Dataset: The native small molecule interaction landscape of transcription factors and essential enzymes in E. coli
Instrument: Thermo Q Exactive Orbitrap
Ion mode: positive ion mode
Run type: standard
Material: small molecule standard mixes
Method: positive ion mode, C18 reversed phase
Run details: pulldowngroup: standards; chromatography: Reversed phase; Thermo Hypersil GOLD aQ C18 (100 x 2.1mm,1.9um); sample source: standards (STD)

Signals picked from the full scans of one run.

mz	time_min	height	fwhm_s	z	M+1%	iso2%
361.272	5.02	1.9e4	7	-	-	-
243.127	5.04	1.5e5	5	-	-	-
427.251	5.04	1.3e5	7	-	-	-
319.103	5.04	1.3e5	5	-	-	-
257.084	5.04	8.5e4	5	-	-	-
261.100	5.04	6.1e4	4	-	-	-
287.094	5.04	6.0e4	4	-	-	-
261.138	5.04	5.6e4	4	-	-	-
405.030	5.04	5.2e4	5	-	-	-
257.211	5.04	4.5e4	9	-	-	-
387.019	5.04	4.3e4	4	-	-	-
319.121	5.04	3.7e4	4	-	-	-
310.238	5.06	1.6e5	7	-	-	-
315.194	5.06	8.8e4	8	-	-	-
181.086	5.06	8.6e4	9	-	-	-
311.240	5.06	6.9e4	32	-	-	-
447.220	5.06	4.2e4	6	-	-	-
299.201	5.06	2.8e4	18	-	-	-
428.134	5.06	2.4e4	31	-	-	-
257.151	5.07	1.0e5	6	-	-	-
337.256	5.07	8.7e4	106	1	22	-
351.251	5.09	1.1e5	9	-	-	-
252.196	5.09	7.9e4	4	-	-	-
355.285	5.09	7.5e4	18	-	-	-
228.269	5.09	5.6e4	24	-	-	-
247.227	5.09	4.6e4	5	-	-	-
395.278	5.09	3.7e4	25	-	-	-
335.094	5.09	3.7e4	4	-	-	-
199.097	5.09	2.3e4	19	-	-	-
415.282	5.11	1.7e5	5	1	33	-
322.241	5.11	1.4e5	8	-	-	-
288.253	5.11	6.3e4	15	-	-	-
311.479	5.11	5.7e4	8	-	-	-
242.212	5.11	5.7e4	10	-	-	-
301.237	5.11	5.3e4	5	-	-	-
344.152	5.11	4.3e4	7	-	-	-
258.206	5.11	3.4e4	12	-	-	-
278.189	5.11	2.9e4	8	-	-	-
438.343	5.11	2.8e4	4	-	-	-
325.163	5.11	2.4e4	26	-	-	-
257.193	5.11	2.1e4	22	-	-	-
258.243	5.13	1.8e5	6	-	-	-
243.138	5.13	1.2e5	6	-	-	-
410.326	5.13	8.1e4	4	-	-	-
286.238	5.13	7.1e4	10	-	-	-
411.199	5.13	5.7e4	7	-	-	-
586.523	5.13	4.7e4	7	-	-	-
394.316	5.13	4.4e4	9	-	-	-
375.289	5.13	3.9e4	8	-	-	-
285.290	5.13	3.4e4	15	-	-	-
522.379	5.13	2.7e4	4	-	-	-
178.123	5.13	2.4e4	57	-	-	-
305.157	5.13	2.3e4	36	-	-	-
383.188	5.13	2.3e4	10	-	-	-
329.177	5.13	2.1e4	11	-	-	-
189.164	5.13	1.9e4	8	-	-	-
387.146	5.14	1.6e5	6	-	-	-
287.222	5.14	1.5e5	7	1	24	-
304.248	5.14	1.1e5	5	-	-	-
437.225	5.14	4.1e4	10	-	-	-
259.169	5.14	3.9e4	14	-	-	-
554.406	5.14	3.3e4	7	-	-	-
351.289	5.14	3.1e4	82	-	-	-
488.358	5.14	2.3e4	6	-	-	-
209.078	5.14	1.9e4	11	-	-	-
211.095	5.14	1.7e4	12	-	-	-
358.196	5.16	1.6e5	4	-	-	-
329.160	5.16	1.2e5	5	-	-	-
646.453	5.16	8.5e4	4	-	-	-
536.286	5.16	7.9e4	6	-	-	-
226.159	5.16	6.1e4	5	-	-	-
361.222	5.16	4.8e4	4	-	-	-
409.256	5.16	3.8e4	10	-	-	-
300.290	5.16	2.9e4	7	-	-	-
369.264	5.16	2.9e4	30	-	-	-
322.273	5.16	2.4e4	6	-	-	-
397.275	5.16	2.3e4	27	-	-	-
185.081	5.16	2.2e4	13	-	-	-
298.246	5.16	2.1e4	11	-	-	-
435.309	5.16	2.1e4	21	-	-	-
321.205	5.16	2.0e4	26	-	-	-
282.279	5.18	2.0e5	10	1	20	-
235.206	5.18	6.7e4	58	-	-	-
339.179	5.18	2.1e4	7	-	-	-
347.184	5.18	1.9e4	10	-	-	-
738.443	5.20	1.2e5	5	-	-	-
298.274	5.20	5.0e4	17	-	-	-
271.209	5.20	2.4e4	37	-	-	-
369.300	5.20	2.0e4	9	-	-	-
264.196	5.22	3.5e4	4	-	-	-
325.256	5.22	3.2e4	47	-	-	-
409.294	5.22	2.9e4	38	-	-	-
314.269	5.22	2.5e4	8	-	-	-
367.210	5.22	2.0e4	8	-	-	-
447.166	5.22	1.8e4	11	-	-	-
319.225	5.24	7.7e4	23	-	-	-
296.899	5.24	2.0e4	15	-	-	-
309.131	5.24	1.8e4	12	-	-	-
261.185	5.25	9.1e4	7	-	-	-
298.347	5.25	7.3e4	11	-	-	-
214.217	5.25	4.2e4	6	-	-	-
226.098	5.25	3.7e4	4	-	-	-
460.268	5.25	3.5e4	7	-	-	-
390.285	5.25	3.1e4	8	-	-	-
329.211	5.25	2.9e4	4	-	-	-
335.167	5.25	2.6e4	8	-	-	-
270.279	5.25	2.5e4	6	-	-	-
180.102	5.25	1.9e4	11	-	-	-
179.071	5.25	1.8e4	7	-	-	-
241.180	5.25	1.8e4	7	-	-	-
365.268	5.27	5.2e4	11	-	-	-
308.295	5.27	4.5e4	10	-	-	-
423.309	5.27	2.9e4	23	-	-	-
255.214	5.27	2.4e4	32	-	-	-
349.310	5.27	2.3e4	7	-	-	-
323.185	5.27	1.9e4	16	-	-	-
388.255	5.27	1.9e4	14	-	-	-
324.290	5.29	5.3e4	13	-	-	-
766.438	5.29	4.2e4	4	-	-	-
316.285	5.29	2.8e4	4	-	-	-
365.305	5.29	2.8e4	48	-	-	-
371.227	5.29	2.0e4	8	-	-	-
269.175	5.29	1.9e4	10	-	-	-
646.032	5.31	6.3e4	12	-	-	-
223.206	5.31	6.0e4	49	-	-	-
397.332	5.31	3.3e4	14	-	-	-
385.203	5.31	2.4e4	9	-	-	-
253.216	5.33	1.1e5	58	-	-	-
291.126	5.35	2.4e5	6	-	-	-
305.142	5.35	1.7e5	5	-	-	-
257.143	5.35	1.4e5	5	-	-	-
455.282	5.35	1.3e5	4	-	-	-
255.104	5.35	1.3e5	4	-	-	-
253.089	5.35	1.2e5	4	-	-	-
271.099	5.35	1.1e5	5	-	-	-
333.118	5.35	1.0e5	4	-	-	-
301.110	5.35	5.9e4	5	-	-	-
285.115	5.35	5.8e4	4	-	-	-
401.035	5.35	4.9e4	4	-	-	-
251.073	5.35	4.7e4	5	-	-	-
277.111	5.35	4.2e4	4	-	-	-
419.045	5.35	3.3e4	4	-	-	-
354.271	5.35	2.1e4	14	-	-	-
371.327	5.36	9.8e4	10	-	-	-
245.188	5.36	6.6e4	4	-	-	-
372.101	5.36	5.3e4	20	-	-	-
268.264	5.36	5.3e4	9	-	-	-
373.098	5.36	4.3e4	18	-	-	-
356.070	5.36	3.5e4	21	-	-	-
154.956	5.36	2.7e4	42	-	-	-
357.066	5.36	2.5e4	10	-	-	-
347.295	5.36	2.3e4	15	-	-	-
351.215	5.36	2.1e4	11	-	-	-
197.190	5.36	2.0e4	14	-	-	-
321.241	5.38	1.9e5	26	-	-	-
299.258	5.38	1.5e5	29	1	21	-
443.241	5.38	7.2e4	4	-	-	-
421.259	5.38	5.1e4	4	-	-	-
329.269	5.38	4.5e4	13	-	-	-
485.113	5.38	4.4e4	4	-	-	-
423.273	5.38	3.6e4	13	-	-	-
313.078	5.38	3.5e4	4	-	-	-
429.089	5.38	3.4e4	6	-	-	-
300.061	5.38	3.0e4	7	-	-	-
383.279	5.38	2.6e4	24	-	-	-
209.078	5.38	2.1e4	10	-	-	-
269.284	5.38	2.0e4	5	-	-	-
794.433	5.40	1.9e5	5	1	41	-
311.295	5.40	1.5e5	9	-	-	-
308.220	5.40	1.0e5	4	1	22	-
323.220	5.40	7.3e4	31	-	-	-
333.277	5.40	4.7e4	9	-	-	-
323.257	5.42	1.2e5	13	-	-	-
307.225	5.42	4.8e4	98	-	-	-
361.237	5.42	4.4e4	6	-	-	-
379.320	5.42	4.0e4	90	-	-	-
401.232	5.42	2.9e4	14	-	-	-
266.256	5.42	2.5e4	7	-	-	-
416.215	5.42	2.4e4	21	-	-	-
231.175	5.42	2.4e4	23	-	-	-
213.113	5.42	2.3e4	33	-	-	-
449.325	5.42	2.1e4	21	-	-	-
326.270	5.42	2.1e4	6	-	-	-
377.268	5.42	2.0e4	19	-	-	-
238.078	5.44	6.1e4	7	-	-	-
343.304	5.44	4.7e4	57	-	-	-
328.321	5.44	2.6e4	12	-	-	-
331.225	5.44	2.5e4	4	-	-	-
256.235	5.44	2.2e4	17	-	-	-
445.244	5.44	1.9e4	19	-	-	-
225.043	5.46	2.4e5	7	-	-	-
335.096	5.46	1.9e5	7	-	-	-
241.038	5.46	1.2e5	7	-	-	-
239.059	5.46	1.1e5	7	-	-	-
227.022	5.46	9.6e4	8	-	-	-
224.063	5.46	9.0e4	8	-	-	-
399.215	5.46	7.6e4	4	-	-	-
225.061	5.46	5.6e4	9	-	-	-
387.321	5.46	4.9e4	8	-	-	-
239.076	5.46	3.9e4	4	-	-	-
